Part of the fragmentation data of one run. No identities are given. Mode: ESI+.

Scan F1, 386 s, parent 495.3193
{"masses": [149.100,159.119,165.092,166.096,179.073,184.078,191.106,327.198,411.252,412.253], "heights": [20,17,91,18,19,21,17,23,100,42]}

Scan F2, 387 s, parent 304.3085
{"masses": [91.058,92.062,212.240,213.243,214.244], "heights": [100,7,91,12,1]}

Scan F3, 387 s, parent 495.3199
{"masses": [165.094,166.095,179.072,184.077,191.108,203.107,327.196,355.191,411.251,412.259], "heights": [50,18,32,18,19,15,60,38,100,29]}

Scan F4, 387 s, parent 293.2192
{"masses": [91.058,95.053,95.088,135.120,151.116,164.124,177.130,249.188], "heights": [36,29,44,28,100,28,29,34]}

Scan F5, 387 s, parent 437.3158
{"masses": [109.104,145.105,147.120,149.136,159.120,165.094,201.165,205.125,217.125,231.139], "heights": [24,22,41,24,21,100,18,26,22,19]}

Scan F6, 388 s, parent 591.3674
{"masses": [116.074,188.146,222.130,223.134,229.154,335.213,336.217,363.208,364.210,476.291], "heights": [6,26,51,12,6,100,28,39,11,7]}

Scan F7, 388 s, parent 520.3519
{"masses": [86.100,104.111,105.113,125.003,184.076,185.079,258.112,337.275,502.330,503.333], "heights": [5,25,2,7,100,6,3,3,4,1]}

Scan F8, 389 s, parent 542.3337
{"masses": [81.074,86.100,104.111,146.983,184.077,337.203,337.275,338.279,483.250,484.253], "heights": [3,4,41,15,15,3,12,3,100,32]}

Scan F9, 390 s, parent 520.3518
{"masses": [86.101,104.111,105.113,125.003,184.076,185.079,258.112,337.275,338.280,502.332], "heights": [5,25,2,6,100,7,3,3,1,4]}

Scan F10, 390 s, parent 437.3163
{"masses": [107.089,119.088,133.104,145.104,147.120,149.136,159.119,165.094,205.124,217.124], "heights": [18,16,14,20,49,28,16,100,30,24]}

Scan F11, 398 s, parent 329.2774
{"masses": [81.074,93.074,95.089,107.089,109.105,121.104,123.120,135.120,161.136,261.224], "heights": [65,33,100,31,73,43,28,41,27,26]}

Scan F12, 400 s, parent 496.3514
{"masses": [86.100,104.111,105.114,125.003,184.076,185.080,258.113,313.276,478.331,479.334], "heights": [5,21,2,5,100,4,3,5,4,1]}

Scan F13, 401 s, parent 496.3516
{"masses": [86.100,104.111,105.113,125.003,184.076,185.079,258.112,313.276,478.330,479.334], "heights": [5,23,2,7,100,5,3,4,4,2]}

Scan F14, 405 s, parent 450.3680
{"masses": [69.074,81.075,85.031,95.089,109.104,123.120,137.135,144.106,165.094,450.361], "heights": [10,18,13,9,14,8,18,15,8,100]}

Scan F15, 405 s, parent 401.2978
{"masses": [145.105,147.119,149.136,159.121,199.151,201.165,309.261,337.256,355.264,369.280], "heights": [57,24,21,20,32,25,100,25,60,21]}

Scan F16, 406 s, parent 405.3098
{"masses": [145.104,149.136,199.151,213.166,215.182,309.260,310.263,337.254,355.266,369.280], "heights": [54,22,25,21,24,100,26,26,46,24]}

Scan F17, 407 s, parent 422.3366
{"masses": [145.104,149.136,215.181,309.259,310.263,337.254,355.265,356.269,369.281,373.275], "heights": [34,15,23,100,25,32,74,20,29,27]}

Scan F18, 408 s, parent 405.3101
{"masses": [145.104,149.135,199.150,213.166,215.181,309.260,310.262,337.254,355.265,369.281], "heights": [60,27,28,22,22,100,22,29,45,26]}

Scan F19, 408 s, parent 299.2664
{"masses": [81.074,83.090,93.074,95.089,107.089,109.105,121.104,133.104,135.120,147.119], "heights": [58,41,35,100,42,57,45,44,37,33]}

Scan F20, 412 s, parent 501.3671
{"masses": [175.114,332.238,337.274,458.268,498.324,498.370,499.373], "heights": [14,9,18,15,14,17,100]}

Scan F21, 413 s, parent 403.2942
{"masses": [145.104,147.120,199.151,213.166,307.243,325.254,326.258,335.238,353.249,371.259], "heights": [35,73,21,30,22,100,23,23,35,27]}

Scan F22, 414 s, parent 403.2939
{"masses": [145.105,147.120,199.151,213.165,307.244,325.255,326.259,335.239,353.250,371.260], "heights": [45,79,29,37,26,100,21,22,38,28]}

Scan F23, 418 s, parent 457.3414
{"masses": [135.120,151.079,153.130,165.093,189.094,203.109,205.126,231.141,454.320,455.278], "heights": [21,22,20,100,14,14,22,17,21,17]}

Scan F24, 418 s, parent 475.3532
{"masses": [107.089,133.105,135.120,153.131,165.094,166.097,191.110,203.110,205.124,231.141], "heights": [8,11,21,11,100,11,8,9,18,14]}

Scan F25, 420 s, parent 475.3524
{"masses": [107.090,133.105,135.120,147.120,165.093,166.097,177.092,203.110,205.125,231.141], "heights": [7,11,11,7,100,17,10,10,21,14]}

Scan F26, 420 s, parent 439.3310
{"masses": [105.073,121.105,133.104,165.093,189.091,191.109,197.084,203.110,205.125,231.144], "heights": [9,9,8,100,8,15,16,11,17,9]}

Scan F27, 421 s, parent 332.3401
{"masses": [91.058,92.061,119.087,136.116,227.201,240.271,241.275,242.275], "heights": [81,6,3,2,1,100,12,2]}

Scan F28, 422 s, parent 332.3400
{"masses": [65.043,91.058,92.062,240.271,241.274,242.272], "heights": [2,81,7,100,13,1]}

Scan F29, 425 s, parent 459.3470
{"masses": [109.103,135.120,151.079,165.095,166.095,185.134,191.111,205.125,269.192,433.273], "heights": [17,25,49,100,12,16,23,21,13,13]}

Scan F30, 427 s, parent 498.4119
{"masses": [89.063,133.088,177.112,327.195,433.266,460.306,460.810,495.315,496.313,496.815], "heights": [26,34,15,20,18,18,19,77,100,23]}

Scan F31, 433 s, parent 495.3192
{"masses": [98.988,109.102,155.014,173.022,211.041,229.050,281.080,431.251,475.293,493.300], "heights": [29,5,100,9,6,7,12,4,4,9]}

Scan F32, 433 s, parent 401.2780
{"masses": [93.074,135.121,151.079,152.082,159.114,165.097,177.093,191.109,192.116,205.127], "heights": [7,9,100,12,7,6,8,48,6,17]}

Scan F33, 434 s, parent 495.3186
{"masses": [95.089,98.988,137.002,155.014,165.091,193.029,229.049,281.080,355.186,493.292], "heights": [10,37,6,100,11,6,11,8,8,20]}

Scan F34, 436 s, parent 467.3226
{"masses": [126.071,194.128,299.235,317.246,318.249,464.307,465.299], "heights": [4,8,4,100,20,19,11]}

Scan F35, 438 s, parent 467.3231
{"masses": [95.089,126.068,151.078,194.130,261.188,317.246,318.253,464.309,465.299], "heights": [3,3,5,7,6,100,18,8,22]}

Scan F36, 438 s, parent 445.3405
{"masses": [135.120,149.133,151.078,152.082,153.131,165.092,177.093,191.110,192.114,205.124], "heights": [6,4,100,11,4,4,7,25,6,13]}

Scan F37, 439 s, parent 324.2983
{"masses": [67.060,81.074,93.074,95.089,107.089,109.105,133.105,186.225,306.282,307.268], "heights": [21,70,29,100,26,53,26,83,88,35]}

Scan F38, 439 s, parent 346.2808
{"masses": [179.146,253.138], "heights": [100,22]}

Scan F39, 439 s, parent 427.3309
{"masses": [133.101,135.121,151.078,152.081,165.094,177.094,191.109,203.179,205.126,339.225], "heights": [8,13,100,12,15,6,28,6,12,7]}

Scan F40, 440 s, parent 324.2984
{"masses": [67.059,81.074,93.074,95.089,109.105,133.105,184.209,186.225,187.227,306.282], "heights": [6,18,6,22,11,6,11,100,7,17]}

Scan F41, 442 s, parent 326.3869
{"masses": [81.075,95.089,109.105,184.208,186.225,187.228,306.281], "heights": [4,5,3,11,100,12,4]}

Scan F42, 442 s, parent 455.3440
{"masses": [95.090,109.104,115.041,133.105,145.104,161.138,165.094,175.149,363.278,453.292], "heights": [19,27,100,25,37,18,53,21,21,21]}

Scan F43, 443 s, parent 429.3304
{"masses": [95.090,109.104,132.105,133.103,151.078,163.152,165.091,173.135,175.151,191.109], "heights": [13,23,13,17,100,16,15,15,15,26]}

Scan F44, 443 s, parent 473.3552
{"masses": [107.087,121.105,147.119,165.096,175.114,205.123], "heights": [39,62,41,100,33,62]}

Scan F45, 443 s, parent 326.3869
{"masses": [67.059,81.074,95.089,109.105,184.209,186.224,187.228,306.280], "heights": [2,5,5,3,9,100,11,4]}

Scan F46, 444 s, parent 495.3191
{"masses": [103.080,155.016,165.095,255.157,411.246,449.304,493.295], "heights": [20,17,24,19,14,15,100]}

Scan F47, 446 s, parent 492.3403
{"masses": [135.121,149.135,155.014,165.096,489.326], "heights": [62,56,57,100,84]}

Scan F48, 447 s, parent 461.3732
{"masses": [109.105,135.121,151.078,165.093,166.096,177.094,191.110,205.124,426.347,459.311], "heights": [12,7,18,100,9,8,8,16,9,7]}

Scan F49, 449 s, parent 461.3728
{"masses": [95.089,149.099,151.078,165.094,166.097,177.166,191.113,205.127,217.122,426.347], "heights": [5,5,14,100,17,5,7,10,6,6]}

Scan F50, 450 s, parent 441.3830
{"masses": [95.089,121.104,133.104,135.120,149.135,161.135,163.151,203.182,215.181,229.197], "heights": [84,78,75,77,72,75,100,77,67,63]}

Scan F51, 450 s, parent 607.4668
{"masses": [131.074,165.094,166.097,293.211,337.237,338.240,339.244,605.363,605.421,605.870], "heights": [5,72,9,10,100,23,4,7,3,4]}

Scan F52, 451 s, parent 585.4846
{"masses": [95.089,123.120,235.208,243.213,253.219,261.224,279.235,280.238,297.246,567.464], "heights": [11,9,9,9,9,24,100,23,25,9]}

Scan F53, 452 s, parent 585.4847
{"masses": [95.090,109.105,235.207,243.215,253.219,261.222,279.233,280.236,297.244,583.359], "heights": [13,15,13,14,13,23,100,22,24,11]}

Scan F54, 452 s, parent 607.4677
{"masses": [121.106,131.074,165.094,166.097,177.130,293.212,337.237,338.239,605.377,605.871], "heights": [6,8,34,10,12,6,100,15,10,5]}

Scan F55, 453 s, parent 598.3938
{"masses": [87.049,117.095,135.122,175.139,457.329,462.273,562.369,562.880,569.384,595.367], "heights": [44,75,40,76,63,100,33,32,36,35]}

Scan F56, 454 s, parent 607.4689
{"masses": [117.094,165.094,166.096,175.138,177.133,279.230,337.238,338.234,579.340,605.363], "heights": [15,75,12,15,15,12,100,21,10,15]}

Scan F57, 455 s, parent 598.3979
{"masses": [87.048,99.084,108.089,117.094,157.126,175.136,403.357,462.271,477.272,569.376], "heights": [57,39,30,100,30,42,54,31,38,32]}

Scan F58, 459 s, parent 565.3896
{"masses": [117.092,145.089,146.095,155.014,161.085,281.080,375.199,491.285,549.329,563.362], "heights": [8,100,12,15,6,10,6,8,9,14]}

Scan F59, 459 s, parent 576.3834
{"masses": [95.089,117.093,118.090,205.113,433.233,434.237,547.358], "heights": [62,72,90,62,100,67,94]}

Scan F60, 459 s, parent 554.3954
{"masses": [117.093,145.089,175.134,313.273,389.256,525.354,525.847], "heights": [26,96,43,100,24,41,25]}

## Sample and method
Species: Mus musculus
MS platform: impact
Sample: health: healthy; treatment: uninfected control; time: day 0 post-infection; method: LC-MS C18 positive ESI, maXis Impact; extract: 50% methanol; infection phase: pre; latitude and longitude as deposited: 32.84 N, 117.26 W; material: feces
Tags: Chagas, fecal, Trypanosoma cruzi
